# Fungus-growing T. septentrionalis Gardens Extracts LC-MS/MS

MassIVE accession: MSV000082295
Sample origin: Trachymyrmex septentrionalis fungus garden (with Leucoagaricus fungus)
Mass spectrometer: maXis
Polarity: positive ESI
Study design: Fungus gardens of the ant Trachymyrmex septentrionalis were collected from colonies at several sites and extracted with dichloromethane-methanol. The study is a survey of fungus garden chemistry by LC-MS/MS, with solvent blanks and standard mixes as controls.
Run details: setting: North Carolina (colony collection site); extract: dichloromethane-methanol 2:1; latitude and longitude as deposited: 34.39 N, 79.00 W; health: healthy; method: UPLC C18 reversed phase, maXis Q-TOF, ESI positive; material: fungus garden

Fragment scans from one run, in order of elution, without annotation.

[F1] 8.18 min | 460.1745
95.084 14
159.076 17
161.097 13
167.990 12
189.127 66
190.133 15
195.081 13
237.127 100
238.130 26
300.046 14
321.169 11
404.114 55
405.113 16
460.176 27

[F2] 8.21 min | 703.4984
168.079 9
231.164 11
251.044 9
327.078 16
339.069 9
405.183 9
420.232 7
453.221 15
579.358 17
580.392 12
585.693 9
699.978 22
700.483 21
703.494 100

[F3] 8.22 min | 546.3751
131.084 8
138.057 7
165.053 20
183.041 10
183.062 11
314.158 8
326.166 7
432.227 10
434.244 21
437.217 11
490.310 13
543.440 10
544.376 12
546.374 100

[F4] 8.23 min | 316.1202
123.080 15
135.080 5
135.113 11
141.019 6
154.017 23
156.014 4
163.111 14
197.076 6
260.057 100
261.059 22
262.055 14
300.084 18
302.081 5
316.118 83

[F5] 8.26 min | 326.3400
97.054 14
102.086 6
103.074 15
116.102 7
117.085 11
126.965 8
153.067 6
167.992 10
189.132 8
233.187 6
256.262 23
285.274 17
324.325 23
326.337 100

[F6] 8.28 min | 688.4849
117.089 37
117.110 17
175.132 17
237.219 36
389.250 48
429.283 18
447.292 47
487.326 29
505.327 35
549.486 100
550.493 49
561.366 25
570.258 16
621.427 24

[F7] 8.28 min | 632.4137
120.060 13
161.124 12
194.128 16
248.106 15
248.130 20
266.135 25
280.159 13
293.173 31
391.281 18
571.386 12
572.392 18
630.387 12
630.437 20
632.411 100

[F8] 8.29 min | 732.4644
195.000 9
219.093 5
260.165 6
306.168 20
307.173 6
370.175 6
499.278 6
500.331 6
560.325 12
671.462 7
672.438 27
673.443 6
729.421 6
732.461 100

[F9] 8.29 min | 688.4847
95.075 9
117.090 20
121.013 10
175.134 24
190.899 12
252.200 10
331.199 12
447.289 15
505.334 15
549.484 100
550.486 48
563.380 22
571.371 10
621.408 19

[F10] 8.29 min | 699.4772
117.094 9
147.113 11
172.070 10
190.901 10
197.115 9
236.116 9
338.344 8
360.325 28
361.326 12
362.350 14
382.218 9
390.207 7
619.396 8
699.481 100

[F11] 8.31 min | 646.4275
203.086 5
207.136 11
234.149 18
262.140 16
280.152 16
281.152 6
362.147 9
363.161 6
391.202 5
474.278 17
534.294 10
586.403 14
587.396 8
646.427 100

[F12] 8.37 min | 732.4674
109.069 13
185.989 12
242.160 13
306.175 32
307.176 17
418.223 12
500.297 14
545.359 12
560.325 14
612.431 18
670.423 13
672.449 34
730.004 16
732.466 100

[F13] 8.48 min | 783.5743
125.001 3
153.126 3
183.063 3
184.071 10
301.142 7
391.276 8
393.294 100
394.296 22
413.263 78
414.271 10
447.363 3
455.806 3
556.017 3
659.475 3

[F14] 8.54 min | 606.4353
177.086 24
207.137 29
217.122 53
235.132 32
258.148 73
276.160 100
295.208 43
322.165 56
323.164 24
336.181 53
364.174 30
434.295 40
494.307 23
606.439 35

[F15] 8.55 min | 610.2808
189.125 5
217.155 7
259.147 3
276.161 5
281.153 6
295.204 100
296.205 24
297.212 4
322.160 3
356.116 10
443.291 5
554.223 3
607.456 3
610.283 16

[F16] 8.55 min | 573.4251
177.084 70
184.893 11
193.118 30
197.081 14
247.104 24
247.133 13
337.236 14
351.173 11
359.228 21
360.239 12
377.238 15
461.302 38
463.301 12
573.422 100

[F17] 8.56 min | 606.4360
189.125 22
190.124 26
217.123 38
235.133 21
258.147 71
276.160 100
277.164 28
295.206 53
322.164 72
323.161 20
336.184 73
434.291 57
435.297 21
606.434 35

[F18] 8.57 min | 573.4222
151.077 16
155.084 19
177.087 48
219.170 15
221.045 18
267.169 18
337.229 24
338.238 15
339.220 24
355.239 20
360.232 24
461.309 25
462.300 15
573.424 100

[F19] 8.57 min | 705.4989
210.064 11
219.109 12
270.274 40
298.143 11
352.356 100
370.069 10
446.263 11
453.221 31
454.220 11
537.084 10
579.368 18
580.359 10
581.378 20
705.499 27

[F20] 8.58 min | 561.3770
142.984 7
147.118 7
169.049 13
237.106 19
251.044 16
256.125 7
321.216 7
341.196 7
377.178 20
406.217 7
448.248 7
449.255 13
451.255 7
561.373 100

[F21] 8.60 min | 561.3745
153.146 17
177.088 22
237.105 40
238.117 23
251.044 45
256.134 19
260.102 18
355.132 20
377.180 20
413.254 17
428.229 17
521.245 19
558.442 40
561.374 100

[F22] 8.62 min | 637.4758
223.143 39
251.138 21
269.146 100
311.158 19
353.202 24
363.265 20
381.286 26
382.284 17
423.284 30
441.292 17
465.326 26
466.337 18
578.459 24
637.478 17

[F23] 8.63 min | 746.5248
117.089 89
175.134 90
233.176 43
247.096 51
283.115 75
389.248 58
447.290 100
487.319 48
603.528 90
604.532 66
621.429 62
665.404 40
675.465 42
685.473 77

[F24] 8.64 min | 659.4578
195.093 11
223.137 9
239.085 28
257.093 11
270.139 9
306.119 8
335.219 10
381.268 11
443.322 15
537.345 8
547.320 11
599.440 31
600.448 8
659.454 100

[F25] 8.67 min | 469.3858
95.082 5
149.056 4
167.993 4
195.062 3
211.231 6
222.119 4
231.016 3
240.238 15
268.260 14
325.242 4
325.771 4
327.026 4
467.429 3
469.383 100

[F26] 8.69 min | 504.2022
159.075 16
175.031 17
175.110 28
181.081 16
191.138 52
218.120 16
251.046 100
252.046 42
274.033 25
330.100 27
333.204 16
356.109 15
357.124 16
448.192 16

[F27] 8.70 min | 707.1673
207.031 4
223.061 5
226.047 4
327.078 12
355.071 7
356.074 6
357.069 9
372.102 4
374.103 5
453.218 11
579.353 10
580.353 7
705.485 10
707.168 100

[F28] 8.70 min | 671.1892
164.069 16
225.044 15
239.090 15
240.089 14
266.997 10
300.066 15
360.028 21
382.226 13
448.143 16
481.340 10
504.201 100
505.200 50
532.357 10
669.443 14

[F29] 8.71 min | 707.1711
152.089 9
183.064 9
225.043 9
239.096 8
281.045 9
301.059 12
327.079 12
356.074 18
453.220 19
454.229 15
579.364 30
580.368 12
705.502 20
707.163 100

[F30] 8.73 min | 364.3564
97.062 6
137.129 7
150.094 7
166.984 18
167.037 5
199.964 100
206.064 7
226.207 5
228.184 8
256.869 11
283.282 10
284.295 49
291.105 8
364.357 13

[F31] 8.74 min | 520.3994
149.093 12
181.123 9
190.121 10
191.103 32
208.135 5
209.120 8
232.129 11
237.107 11
250.141 100
251.143 20
278.138 34
296.146 20
408.266 17
520.400 40

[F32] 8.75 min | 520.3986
149.093 14
163.110 9
164.115 7
190.119 11
191.105 34
209.106 6
232.130 15
237.112 6
250.142 100
251.144 17
278.137 24
296.149 24
408.278 9
520.396 33

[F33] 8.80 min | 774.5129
175.133 6
242.153 9
288.160 5
334.163 24
389.202 7
389.239 6
505.331 5
602.373 8
621.409 6
712.480 6
714.486 20
715.486 8
772.500 10
774.510 100

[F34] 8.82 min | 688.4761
216.134 6
234.151 8
244.132 6
262.145 4
269.095 4
290.137 10
308.146 25
516.323 13
576.345 11
628.449 21
629.460 10
632.445 5
686.458 16
688.477 100

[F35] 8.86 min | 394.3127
107.082 11
121.074 11
135.028 9
135.115 12
137.041 53
170.151 15
171.102 9
184.166 9
197.176 10
244.059 8
293.278 12
309.211 9
310.305 13
392.385 100

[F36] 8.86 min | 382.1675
97.065 3
97.101 4
165.977 28
166.985 15
167.988 3
198.098 2
199.964 100
200.965 10
201.964 6
245.025 2
268.791 2

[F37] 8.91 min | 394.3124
105.066 17
109.961 14
113.096 14
137.043 100
138.130 19
139.111 16
149.031 14
153.036 17
173.135 15
212.193 19
227.039 16
277.008 14
293.274 16
392.391 52

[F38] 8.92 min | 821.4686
111.047 13
227.127 12
233.179 13
340.129 11
362.159 19
384.732 13
406.189 14
512.422 14
530.282 13
622.007 14
725.391 12
817.561 13
819.566 18
821.470 100

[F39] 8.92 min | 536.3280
142.897 12
155.112 12
251.049 12
253.040 57
254.045 16
283.276 11
309.103 67
336.818 13
363.796 14
365.165 100
408.787 32
422.236 13
441.218 17
497.278 36

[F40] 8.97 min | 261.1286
151.982 4
156.865 10
167.070 12
185.107 9
231.155 5
248.139 9
259.090 12
261.130 100

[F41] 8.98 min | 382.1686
121.097 3
165.975 23
166.985 19
167.971 3
199.964 100
200.968 7
201.962 10
226.146 2
298.306 43
299.311 20
300.326 2
380.386 11

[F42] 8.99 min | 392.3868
130.154 11
137.037 12
167.992 71
184.163 17
198.182 63
200.967 12
226.197 16
256.264 15
306.223 11
310.306 30
312.321 58
313.331 18
324.328 10
392.381 100

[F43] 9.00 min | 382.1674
125.127 2
165.976 33
166.983 22
167.976 4
199.964 100
200.011 2
200.964 6
201.960 9
215.134 3
298.308 37
299.313 12
300.236 3
300.322 3
380.378 7

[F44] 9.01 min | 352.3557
135.078 4
135.116 3
167.991 11
168.994 3
169.989 2
170.155 5
251.230 2
278.922 2
352.357 100

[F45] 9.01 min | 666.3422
189.130 22
234.145 20
244.129 9
261.131 9
309.129 16
321.167 11
334.208 10
337.210 23
351.268 100
352.267 24
356.108 23
497.372 11
622.012 22
666.340 75

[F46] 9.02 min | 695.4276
151.111 9
164.067 12
190.899 10
200.150 9
217.099 9
233.154 10
268.112 12
272.172 10
382.133 13
555.308 8
585.595 8
663.294 10
677.542 10
695.427 100

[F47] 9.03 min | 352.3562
99.062 6
109.008 8
163.129 5
167.992 17
168.006 12
168.996 5
170.989 4
242.257 4
245.114 5
263.141 6
295.140 6
298.305 5
350.192 7
352.355 100

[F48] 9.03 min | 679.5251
233.123 14
279.127 31
307.198 13
354.206 13
363.261 15
391.257 100
392.264 38
409.267 16
465.320 18
483.340 13
522.386 17
567.399 22
677.424 11
679.526 22

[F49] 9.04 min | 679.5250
192.147 11
251.134 16
264.123 14
279.133 57
335.271 13
391.260 100
392.259 16
409.267 29
437.335 18
483.337 16
509.364 16
521.388 33
567.377 12
677.401 16

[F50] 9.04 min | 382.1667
100.071 3
121.063 3
165.980 4
166.988 4
168.170 3
168.979 3
199.965 44
200.972 5
201.963 3
213.980 4
298.309 100
299.314 27
380.343 4
380.388 15

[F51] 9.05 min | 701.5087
214.113 14
223.061 13
289.202 18
306.199 13
404.262 13
450.139 15
483.383 14
535.282 14
563.506 29
564.507 27
579.403 15
591.416 13
603.524 14
701.504 100

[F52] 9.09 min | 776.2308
223.066 31
225.039 18
281.053 18
285.011 45
299.059 45
300.059 17
341.013 40
355.068 100
356.070 45
357.069 21
359.028 35
360.028 21
371.095 19
429.085 30

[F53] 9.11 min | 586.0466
100.124 12
110.102 17
151.143 11
173.128 22
173.152 16
185.138 13
214.166 12
282.269 16
341.227 13
393.964 28
475.993 28
558.015 100
560.016 17
586.047 49

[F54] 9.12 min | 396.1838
109.062 6
135.012 9
165.975 11
166.979 15
167.980 6
194.162 5
199.964 100
200.960 6
201.962 18
207.035 5
322.339 8
323.237 5
394.302 6
394.352 7

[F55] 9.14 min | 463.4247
148.050 5
213.978 6
225.037 4
230.040 3
256.262 100
257.264 21
266.995 6
274.271 4
305.249 4
338.339 43
339.338 11
339.414 5
340.339 5
351.226 4

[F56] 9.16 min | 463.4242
193.049 3
233.023 4
236.151 3
256.262 100
256.318 5
257.274 15
258.266 6
282.049 6
283.020 3
338.260 5
338.337 57
338.663 3
339.345 11
461.350 3

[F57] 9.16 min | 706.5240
128.029 23
151.149 17
306.132 26
324.135 21
352.135 19
370.150 20
436.264 18
482.273 54
483.297 22
548.393 24
579.355 23
594.400 50
646.456 20
706.525 100

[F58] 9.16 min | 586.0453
173.091 12
173.131 11
175.149 12
212.047 10
218.088 15
322.996 11
331.949 11
349.945 12
391.965 23
475.994 39
489.310 13
558.020 100
559.021 29
586.047 32

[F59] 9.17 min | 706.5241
135.113 11
306.128 11
316.117 11
324.144 11
436.265 11
438.296 12
446.277 11
464.277 11
482.277 18
563.505 15
564.513 12
579.359 13
594.396 35
706.529 100

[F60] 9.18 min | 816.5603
199.067 12
221.083 12
239.077 12
293.162 13
334.159 12
344.144 13
362.174 13
443.245 13
451.238 16
756.554 17
813.550 12
814.541 64
815.049 30
816.561 100

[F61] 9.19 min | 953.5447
205.120 19
415.174 30
527.301 11
563.227 100
564.231 65
619.289 74
620.298 41
675.350 60
676.366 31
677.362 12
711.260 12
729.293 15
731.416 40
732.428 31

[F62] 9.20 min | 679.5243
177.088 21
233.125 20
279.132 46
335.198 71
353.213 27
391.257 100
392.261 18
409.212 13
410.273 22
465.326 60
521.392 29
522.393 14
595.465 41
677.487 13

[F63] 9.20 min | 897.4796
107.044 22
163.108 19
164.116 13
179.067 13
217.101 28
424.996 18
563.227 72
564.228 30
564.287 14
619.288 100
621.297 13
675.352 26
676.340 27
711.286 22

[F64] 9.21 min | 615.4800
167.072 4
169.048 7
177.087 100
178.089 8
191.104 4
193.119 32
195.063 10
223.061 14
237.150 4
241.073 9
309.198 9
337.233 21
469.343 7
470.347 4

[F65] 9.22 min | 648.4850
177.087 100
190.122 53
193.119 41
226.119 22
258.147 18
265.173 28
276.157 24
286.142 54
304.151 37
309.204 19
337.237 18
360.220 26
378.224 65
648.478 42

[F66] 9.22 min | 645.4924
105.018 9
107.090 9
177.086 100
190.121 13
222.124 8
245.118 8
265.176 22
286.137 30
309.202 9
310.213 8
337.240 24
353.264 8
378.232 18
406.229 10

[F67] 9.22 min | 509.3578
167.993 6
170.152 7
176.108 7
189.015 7
193.176 6
285.111 10
386.333 7
397.233 54
398.238 20
400.962 9
427.376 6
428.331 8
506.404 8
509.360 100

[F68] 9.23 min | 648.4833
177.087 51
190.120 38
193.121 25
194.118 21
245.117 26
265.176 40
286.143 100
304.154 32
322.161 30
378.226 63
406.222 67
518.360 21
646.248 20
648.490 31

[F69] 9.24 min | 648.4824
177.091 21
190.123 62
226.121 20
227.111 20
245.117 30
286.143 100
287.147 21
304.157 34
322.165 29
350.163 17
378.230 98
379.225 20
406.225 37
490.359 17

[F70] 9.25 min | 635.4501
141.114 7
197.079 13
225.086 5
249.093 6
307.192 6
411.157 6
501.268 22
521.306 27
523.327 25
524.330 8
633.157 6
633.339 6
633.434 62
635.449 100

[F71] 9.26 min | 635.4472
96.090 4
127.076 4
197.077 7
391.189 4
477.315 6
501.259 5
501.280 6
521.311 19
522.317 8
523.321 16
524.315 5
525.342 4
633.431 52
635.449 100

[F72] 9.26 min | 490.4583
121.098 10
143.083 19
182.188 41
252.226 14
284.299 100
285.291 30
364.325 12
364.360 29
366.247 12
420.413 46
421.425 29
430.217 12
472.457 12
487.367 13

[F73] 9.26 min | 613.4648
141.058 32
149.061 39
151.067 24
169.046 52
177.089 78
193.119 22
195.069 100
197.078 47
221.042 94
223.060 55
239.059 58
241.074 47
611.378 23
611.435 25

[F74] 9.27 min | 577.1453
165.976 7
173.135 10
187.110 80
188.111 11
215.178 12
243.172 42
244.176 11
261.126 9
354.097 18
382.166 9
410.161 100
411.161 24
412.159 11
577.146 24

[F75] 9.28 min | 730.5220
200.092 7
211.060 7
228.085 7
237.076 4
239.054 5
239.091 5
281.107 5
554.403 6
589.516 7
618.400 6
674.487 5
727.486 6
728.507 24
730.526 100

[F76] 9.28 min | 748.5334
211.057 9
228.052 9
229.093 8
246.103 11
358.218 11
406.288 11
555.401 8
576.388 15
578.420 8
666.542 12
688.519 50
689.514 21
746.597 8
748.529 100

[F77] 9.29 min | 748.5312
149.074 9
219.175 7
228.085 14
229.095 7
296.089 7
335.220 10
423.205 7
554.405 12
576.384 14
636.404 12
647.491 7
688.506 23
689.525 18
748.536 100

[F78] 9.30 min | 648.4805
190.120 57
191.123 34
276.161 28
286.142 100
287.142 20
304.154 74
322.161 26
350.157 27
378.226 24
434.289 41
462.282 22
490.352 36
646.259 57
648.477 40

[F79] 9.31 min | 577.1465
109.068 11
165.978 15
186.138 13
187.112 88
202.159 12
215.179 12
243.172 26
244.183 18
245.142 14
354.097 37
410.157 100
411.172 13
412.149 16
462.258 12

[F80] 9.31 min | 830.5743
173.086 10
200.100 8
207.179 8
306.172 16
332.153 9
334.155 14
391.208 9
454.217 8
576.292 9
770.552 19
771.558 10
771.594 10
828.556 23
830.571 100

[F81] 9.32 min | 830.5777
124.084 7
125.143 6
295.123 9
333.138 8
334.165 14
341.295 10
360.187 8
546.302 7
658.428 17
770.551 14
826.609 7
828.562 29
828.613 7
830.573 100

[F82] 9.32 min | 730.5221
98.061 10
163.075 11
206.091 11
211.164 11
239.090 18
287.138 11
294.134 46
305.026 13
477.320 12
589.518 10
621.341 11
727.499 13
728.508 23
730.521 100

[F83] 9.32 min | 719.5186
185.131 19
192.146 21
217.075 17
308.149 40
327.087 30
387.231 19
411.257 17
453.220 61
467.232 32
579.355 34
580.361 26
593.382 46
594.393 47
719.515 100

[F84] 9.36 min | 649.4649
185.080 7
211.065 4
213.074 8
214.065 4
286.145 7
425.215 7
475.317 6
477.312 4
535.327 5
537.339 20
538.333 11
589.433 5
647.450 19
649.467 100

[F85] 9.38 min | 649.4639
150.091 7
183.114 5
211.058 7
213.075 20
360.217 6
406.223 7
436.303 14
477.314 6
535.316 9
535.360 7
537.349 15
538.351 6
647.448 34
649.464 100

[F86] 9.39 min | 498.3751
121.013 14
121.065 22
129.073 22
137.012 21
137.041 35
139.029 17
140.068 16
163.140 17
193.117 19
207.114 100
235.093 17
275.812 14
282.280 27
325.228 17

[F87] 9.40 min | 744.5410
234.146 9
299.066 8
305.172 21
308.140 13
460.272 7
572.408 7
632.413 22
646.392 7
682.513 7
684.511 14
688.505 10
741.497 16
742.525 28
744.536 100

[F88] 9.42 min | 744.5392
262.139 5
305.173 7
306.127 3
306.180 3
308.148 18
460.265 4
572.389 9
573.394 5
632.416 9
684.516 17
685.515 7
741.498 9
742.516 17
744.540 100

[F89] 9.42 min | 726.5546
210.073 32
217.103 41
250.144 62
251.096 31
280.158 33
308.148 100
312.144 33
350.193 46
382.226 79
424.270 80
554.405 36
555.408 29
666.520 63
667.534 58

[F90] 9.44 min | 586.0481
147.113 16
177.143 14
181.960 15
191.007 42
193.123 17
393.982 28
397.357 19
475.986 16
541.441 12
558.009 100
559.021 21
583.273 21
584.473 13
586.050 29

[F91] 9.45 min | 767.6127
199.152 23
244.130 21
254.113 17
308.094 19
308.145 100
326.169 27
327.076 30
333.286 19
429.227 17
438.284 21
455.220 17
545.358 22
631.044 18
705.507 24
